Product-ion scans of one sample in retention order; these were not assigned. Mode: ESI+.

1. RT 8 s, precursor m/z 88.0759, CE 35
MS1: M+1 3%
peak_mz:
72.0813,63.0639,81.7601
int:
100,10,10

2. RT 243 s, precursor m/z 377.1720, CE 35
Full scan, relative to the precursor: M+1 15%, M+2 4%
peak_mz:
212.0943
int:
100

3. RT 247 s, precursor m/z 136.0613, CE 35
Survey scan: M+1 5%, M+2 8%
peak_mz:
136.0614,119.0349
int:
100,1

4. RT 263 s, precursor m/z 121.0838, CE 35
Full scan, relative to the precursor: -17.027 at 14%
peak_mz:
118.0352,100.0246,111.7380,107.8955,75.4849,86.2789,76.2198,95.3882,58.7895,58.6754,70.5686
int:
100,76,23,23,21,21,19,19,19,19,18

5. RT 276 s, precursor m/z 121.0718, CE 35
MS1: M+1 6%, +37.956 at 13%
peak_mz:
61.0402
int:
100

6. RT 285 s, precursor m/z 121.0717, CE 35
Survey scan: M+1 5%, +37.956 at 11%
peak_mz:
100.0247,118.0352,87.3715,61.0403,68.6538
int:
100,71,20,17,15

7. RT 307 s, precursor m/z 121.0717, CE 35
peak_mz:
118.0348,100.0247,73.0704,82.0139,51.0738
int:
100,93,12,12,11

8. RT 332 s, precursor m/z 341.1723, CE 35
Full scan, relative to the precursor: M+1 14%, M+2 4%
peak_mz:
212.0943
int:
100

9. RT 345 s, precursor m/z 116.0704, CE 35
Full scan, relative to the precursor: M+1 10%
peak_mz:
70.0656,116.0705
int:
100,45

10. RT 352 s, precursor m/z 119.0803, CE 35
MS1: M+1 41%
peak_mz:
73.0756,119.0806,72.0723,71.0689
int:
100,92,84,3

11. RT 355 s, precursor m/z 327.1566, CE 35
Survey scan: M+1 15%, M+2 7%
peak_mz:
212.0943
int:
100

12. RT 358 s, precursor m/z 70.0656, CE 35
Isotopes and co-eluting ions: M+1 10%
peak_mz:
70.0656,68.0500
int:
100,1

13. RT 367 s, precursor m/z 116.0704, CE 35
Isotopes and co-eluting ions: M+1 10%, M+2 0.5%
peak_mz:
70.0656,116.0705
int:
100,46

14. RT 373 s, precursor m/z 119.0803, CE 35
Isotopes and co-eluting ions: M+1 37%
peak_mz:
73.0756,119.0807,72.0723,71.0689,91.0543
int:
100,94,93,3,2

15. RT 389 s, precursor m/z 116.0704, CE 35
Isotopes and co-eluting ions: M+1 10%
peak_mz:
70.0656,116.0705
int:
100,49

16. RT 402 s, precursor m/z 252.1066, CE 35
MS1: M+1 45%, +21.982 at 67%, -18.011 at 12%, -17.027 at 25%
peak_mz:
90.0553,216.0863,86.0604,132.0652,173.0805,188.0909,170.0809,85.0287,97.0287,143.0577,102.0551,234.0974,211.0881,168.0654,155.0699,152.0705,127.0390,217.1068,103.0392,129.0546,156.0649,161.0679
int:
100,89,82,68,59,57,47,46,36,34,24,23,23,22,21,17,16,16,15,13,11,11

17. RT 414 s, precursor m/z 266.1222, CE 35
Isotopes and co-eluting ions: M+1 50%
peak_mz:
104.0707,230.1017,87.0443,146.0808,128.0704,248.1121,98.0602,182.0808,86.0604,85.0288,97.0285,194.0808,127.0387,212.0912,116.0705,266.1227,164.0694,69.0340,109.0285,103.0390,60.0449,170.0812
int:
100,64,62,57,56,51,44,39,35,33,26,17,17,16,15,10,8,8,8,7,6,6

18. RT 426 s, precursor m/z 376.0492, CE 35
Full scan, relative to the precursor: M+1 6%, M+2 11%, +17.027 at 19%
peak_mz:
126.0216
int:
100

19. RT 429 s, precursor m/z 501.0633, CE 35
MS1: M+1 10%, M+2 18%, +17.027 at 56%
peak_mz:
126.0216,251.0358
int:
100,5

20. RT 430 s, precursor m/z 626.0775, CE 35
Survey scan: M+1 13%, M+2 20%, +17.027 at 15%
peak_mz:
126.0216,251.0357
int:
100,30

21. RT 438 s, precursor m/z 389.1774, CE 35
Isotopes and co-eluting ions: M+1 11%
peak_mz:
104.1070,258.1092,184.0726,124.9995,86.0967
int:
100,40,7,5,3

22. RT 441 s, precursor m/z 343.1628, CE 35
peak_mz:
212.0944,132.0764,90.0552
int:
100,31,3

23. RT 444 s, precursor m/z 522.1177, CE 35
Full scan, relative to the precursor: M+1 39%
peak_mz:
147.0760,130.0496
int:
100,19

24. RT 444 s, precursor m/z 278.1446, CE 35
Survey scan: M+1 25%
peak_mz:
132.0764,90.0552
int:
100,12

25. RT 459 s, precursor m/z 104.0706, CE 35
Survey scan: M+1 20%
peak_mz:
87.0443,86.0603,69.0340,104.0707
int:
100,25,19,7

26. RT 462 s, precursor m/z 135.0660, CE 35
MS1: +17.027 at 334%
peak_mz:
116.7421,68.3404,131.1615,131.7893,70.1768,124.4432,52.4150,64.3235,71.3993,60.6181,51.2746
int:
100,97,90,89,86,85,79,79,79,76,71

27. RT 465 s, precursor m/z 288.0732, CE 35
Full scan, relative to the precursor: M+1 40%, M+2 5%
peak_mz:
126.0217,168.0320,138.0216,252.0529,97.0286,204.0320,85.0287,234.0423,192.0319,108.0114,127.0388,270.0633,143.0573,180.0320,164.0373,103.0390,216.0319,206.0473,81.0339,184.0731,109.0283,86.0606
int:
100,63,35,26,23,18,16,10,9,9,7,6,6,5,4,4,3,3,3,3,3,2

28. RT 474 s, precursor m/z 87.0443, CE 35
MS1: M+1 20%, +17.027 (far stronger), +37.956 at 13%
peak_mz:
87.0443,70.0373,69.0340,69.0533
int:
100,38,2,1

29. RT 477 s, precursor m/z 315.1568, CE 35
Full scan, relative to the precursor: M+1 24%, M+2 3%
peak_mz:
212.0944,184.0728
int:
100,27

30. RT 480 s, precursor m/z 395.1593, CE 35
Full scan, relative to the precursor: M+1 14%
peak_mz:
184.0728,86.0966,124.9996
int:
100,4,2

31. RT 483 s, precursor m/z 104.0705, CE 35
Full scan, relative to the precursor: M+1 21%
peak_mz:
87.0443,86.0603,69.0340,104.0707,87.0230
int:
100,24,19,6,2

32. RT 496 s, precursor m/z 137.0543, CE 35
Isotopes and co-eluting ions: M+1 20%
peak_mz:
56.9655,97.9921,102.1346,111.0445,81.0586,67.9064,56.0342
int:
100,14,13,10,10,10,9

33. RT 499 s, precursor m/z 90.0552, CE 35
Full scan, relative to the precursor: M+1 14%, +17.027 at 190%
peak_mz:
72.0813,90.0552
int:
100,45

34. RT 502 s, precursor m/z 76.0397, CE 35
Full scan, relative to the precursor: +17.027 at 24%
peak_mz:
76.0398,59.1047,58.0660
int:
100,32,26

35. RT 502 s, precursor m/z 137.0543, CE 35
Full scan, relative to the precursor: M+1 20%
peak_mz:
76.0307,91.0497,96.0448,75.8872
int:
100,74,36,20

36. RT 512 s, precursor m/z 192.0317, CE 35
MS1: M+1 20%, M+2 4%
peak_mz:
146.0266,88.0396,100.0216,105.0005,86.9902,192.0318,175.0057,129.0003,58.9955
int:
100,24,22,13,9,5,5,4,3

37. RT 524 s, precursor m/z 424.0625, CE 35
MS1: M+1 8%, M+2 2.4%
peak_mz:
142.0260
int:
100

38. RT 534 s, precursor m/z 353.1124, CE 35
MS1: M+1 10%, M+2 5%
peak_mz:
212.0943
int:
100

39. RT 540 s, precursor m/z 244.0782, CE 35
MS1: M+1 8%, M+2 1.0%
peak_mz:
203.0520
int:
100

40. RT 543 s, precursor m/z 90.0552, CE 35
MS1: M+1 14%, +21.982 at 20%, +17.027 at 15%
peak_mz:
72.0813,90.0556,61.8651,54.8299,62.6009,51.5153,57.1890
int:
100,13,12,10,10,10,9

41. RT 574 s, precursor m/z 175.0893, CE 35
peak_mz:
159.0768,131.0896,134.0450,88.0399,113.0715,131.0358,130.0325,88.0222,158.0815,86.0998,70.0655
int:
100,63,59,54,43,42,36,33,33,28,28

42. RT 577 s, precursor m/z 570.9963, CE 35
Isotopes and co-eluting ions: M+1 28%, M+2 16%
peak_mz:
136.0614,232.0822,316.9061,468.0151,178.0718,376.9059,97.0286,388.0490,250.0925,529.9709,298.8956,450.0036,433.9500,214.0717,415.9398,353.9837,335.9728,370.0362,370.9177,314.9515,394.9159,268.1046
int:
100,40,38,34,28,17,14,12,11,11,10,9,9,9,8,6,5,4,4,3,3,2

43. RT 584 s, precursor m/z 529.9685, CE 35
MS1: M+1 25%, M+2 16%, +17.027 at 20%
peak_mz:
136.0614,97.0285,316.9061,178.0719,232.0824,200.9320,468.0150,250.0928,280.8985,296.9523,388.0490,298.8956,216.9865,214.0717,353.9836,376.9051,450.0020,335.9752,314.9518,370.0390,274.0181,352.0298
int:
100,32,30,25,23,20,18,14,13,12,11,9,9,7,7,6,5,4,4,3,3,3

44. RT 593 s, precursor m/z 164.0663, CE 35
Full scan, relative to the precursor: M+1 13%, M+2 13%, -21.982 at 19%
peak_mz:
120.0808,124.0870,118.0862,143.0294,120.0323,149.0233,155.9607,102.0217,124.9372
int:
100,83,48,46,42,41,34,33,32

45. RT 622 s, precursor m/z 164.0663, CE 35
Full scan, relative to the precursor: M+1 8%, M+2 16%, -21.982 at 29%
peak_mz:
120.0808,149.0231,124.0872,120.0327,102.0221,118.0860,100.0250,118.9652,122.0997,60.8859
int:
100,77,57,53,41,41,40,38,36,28

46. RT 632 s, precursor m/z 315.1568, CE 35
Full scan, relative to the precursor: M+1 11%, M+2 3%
peak_mz:
212.0944
int:
100

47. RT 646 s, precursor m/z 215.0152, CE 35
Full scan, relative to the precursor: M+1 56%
peak_mz:
215.0154,127.1111,126.0107,90.0916,151.0785,55.8933
int:
100,26,21,21,18,15

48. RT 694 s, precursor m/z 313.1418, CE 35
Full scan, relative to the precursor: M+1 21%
peak_mz:
91.0545,149.0229,193.1328,176.1067,176.0252,221.1276,91.0788
int:
100,48,8,3,2,2,2

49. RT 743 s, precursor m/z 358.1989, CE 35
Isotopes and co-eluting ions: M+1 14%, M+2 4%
peak_mz:
212.0943
int:
100

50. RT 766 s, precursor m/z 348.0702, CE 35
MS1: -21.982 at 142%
peak_mz:
136.0614,344.3757,238.1757,62.8998,138.0280
int:
100,71,65,55,51

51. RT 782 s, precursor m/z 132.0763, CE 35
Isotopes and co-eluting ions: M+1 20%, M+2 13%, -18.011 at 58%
peak_mz:
132.0766,90.0553,86.0967,86.0604,100.9176
int:
100,78,41,31,15

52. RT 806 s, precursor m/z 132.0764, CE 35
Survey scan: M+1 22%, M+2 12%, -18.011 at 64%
peak_mz:
132.0765,90.0553,86.0966,86.0603
int:
100,65,35,32

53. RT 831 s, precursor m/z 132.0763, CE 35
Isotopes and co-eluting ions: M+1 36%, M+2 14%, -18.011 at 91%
peak_mz:
90.0552,132.0768,86.0968,86.0513
int:
100,94,70,21

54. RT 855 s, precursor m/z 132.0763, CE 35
peak_mz:
132.0767,90.0553,86.0967,86.0604
int:
100,95,48,15

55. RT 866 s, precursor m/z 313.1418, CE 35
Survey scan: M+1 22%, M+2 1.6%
peak_mz:
91.0544,149.0229,193.1330,176.0256,221.1290
int:
100,42,7,3,3

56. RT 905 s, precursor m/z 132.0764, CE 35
peak_mz:
86.0968,132.0767,90.0553,86.0605,51.0497
int:
100,99,87,50,19

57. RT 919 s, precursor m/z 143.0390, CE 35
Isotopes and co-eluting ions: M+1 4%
peak_mz:
120.0234,97.0080,98.0602,78.9975,125.0960,116.8669
int:
100,16,3,2,2,2

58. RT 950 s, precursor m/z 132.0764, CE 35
peak_mz:
132.0774,90.0554,86.0970,86.0608,77.9846,114.0563,78.8779
int:
100,76,63,51,34,34,29

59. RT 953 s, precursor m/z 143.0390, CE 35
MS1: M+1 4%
peak_mz:
120.0234,97.0079,143.0397,102.0136,97.1017
int:
100,14,5,3,3

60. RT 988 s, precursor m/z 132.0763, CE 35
peak_mz:
86.0972,90.0556,132.0766,86.0608,114.0920,56.9209
int:
100,73,60,41,28,26

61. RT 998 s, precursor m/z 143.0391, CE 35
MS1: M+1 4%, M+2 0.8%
peak_mz:
120.0234,97.0078,143.0396,102.0131
int:
100,14,5,3

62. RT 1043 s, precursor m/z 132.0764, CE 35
peak_mz:
132.0765,86.0971,90.0555,114.0557,86.0607
int:
100,100,99,68,43

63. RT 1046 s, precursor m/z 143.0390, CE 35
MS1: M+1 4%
peak_mz:
120.0234,97.0077,102.0130,143.0395,78.9974,97.1016,124.9377
int:
100,15,3,3,3,2,2

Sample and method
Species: Mus musculus
Acquired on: Thermo Q Exactive Orbitrap
Sample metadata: time: embryonic day 18; treatment: 13C-glucose infusion of dam for 3 hours; material: fetal brain; health: diabetic pregnancy (hyperglycemic); genotype: Akita diabetic dam
Title: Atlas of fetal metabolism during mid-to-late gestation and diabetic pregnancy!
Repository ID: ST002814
